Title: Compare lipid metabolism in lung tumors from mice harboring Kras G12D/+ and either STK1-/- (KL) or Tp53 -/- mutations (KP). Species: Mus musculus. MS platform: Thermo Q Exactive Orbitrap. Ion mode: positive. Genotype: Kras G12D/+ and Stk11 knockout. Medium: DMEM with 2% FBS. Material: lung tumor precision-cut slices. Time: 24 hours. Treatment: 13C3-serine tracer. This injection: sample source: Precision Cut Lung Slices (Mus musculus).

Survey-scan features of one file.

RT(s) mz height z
933 676.661 6.9e5 -
934 958.858 1.5e6 -
934 626.608 1.1e6 1
934 830.750 9.6e5 -
934 628.538 7.0e5 -
935 679.679 2.0e6 -
935 929.808 7.4e5 -
935 680.682 2.7e6 1
935 678.676 2.3e6 -
935 909.788 9.3e5 -
935 609.582 7.3e5 -
936 912.795 2.0e6 -
936 915.800 1.5e6 -
936 959.862 1.0e6 1
936 591.571 9.3e5 -
936 1004.864 1.3e6 -
938 664.660 5.1e6 1
938 646.649 3.5e6 1
938 697.589 1.1e6 -
939 977.757 1.3e6 -
939 728.633 8.9e5 -
939 729.638 7.1e5 -
939 744.655 1.3e6 -
939 836.734 7.0e5 -
940 914.799 5.0e6 -
940 922.727 4.1e6 1
940 748.697 1.1e6 1
940 981.770 1.0e6 1
940 627.535 1.3e6 -
940 698.593 7.7e5 -
941 858.755 1.4e6 -
941 742.649 7.1e6 1
941 910.786 6.8e6 1
941 732.613 3.4e6 1
941 917.802 1.8e6 -
942 879.731 3.5e6 -
942 953.757 1.4e6 -
942 602.513 1.3e6 -
942 957.810 7.9e5 -
942 695.640 7.5e5 -
942 919.807 7.2e5 -
942 688.587 6.3e5 1
942 978.761 1.2e6 -
942 859.758 1.1e6 -
942 700.623 6.8e5 1
943 902.781 1.2e6 -
943 931.814 8.9e5 -
944 768.649 1.2e6 -
944 895.705 1.0e6 -
944 1707.521 9.5e5 -
944 812.734 8.3e5 -
944 1737.480 8.0e5 1
944 782.629 6.4e5 -
944 905.792 2.8e6 1
944 897.712 2.1e6 -
944 1730.517 1.5e6 1
944 1733.527 1.2e6 -
944 918.805 1.1e6 -
944 979.824 1.1e6 -
944 1727.506 1.0e6 -
944 941.848 6.6e5 -
945 932.818 1.0e6 -
945 980.767 1.7e6 -
946 899.730 1.3e6 -
946 862.750 1.2e6 -
946 1734.532 1.0e6 -
946 916.801 7.4e5 -
946 835.722 7.2e5 -
946 599.503 2.4e6 1
946 1470.026 1.4e6 -
946 1732.525 1.3e6 -
947 897.854 1.6e6 -
947 899.860 1.4e6 1
947 1735.472 8.5e5 1
947 891.771 7.0e5 -
947 896.709 4.0e6 -
947 1451.996 1.4e6 1
947 578.523 6.2e5 -
948 928.808 7.6e6 -
948 708.613 5.2e6 -
948 893.699 3.2e6 -
948 1469.022 1.6e6 -
948 601.519 1.2e6 -
948 855.744 1.1e6 -
948 1471.029 8.6e5 -
948 886.818 7.6e6 -
948 879.792 6.8e6 -
948 890.830 2.2e6 -
948 898.857 1.3e6 -
948 1780.532 8.5e5 1
948 1473.977 7.8e5 1
949 881.799 7.2e6 -
949 1000.814 3.2e6 -
949 898.727 2.1e6 -
949 901.867 9.5e5 -
949 967.818 7.7e5 -
949 710.620 7.4e5 -
949 1728.508 6.5e5 1
949 894.703 2.2e6 -
949 895.847 1.9e6 -
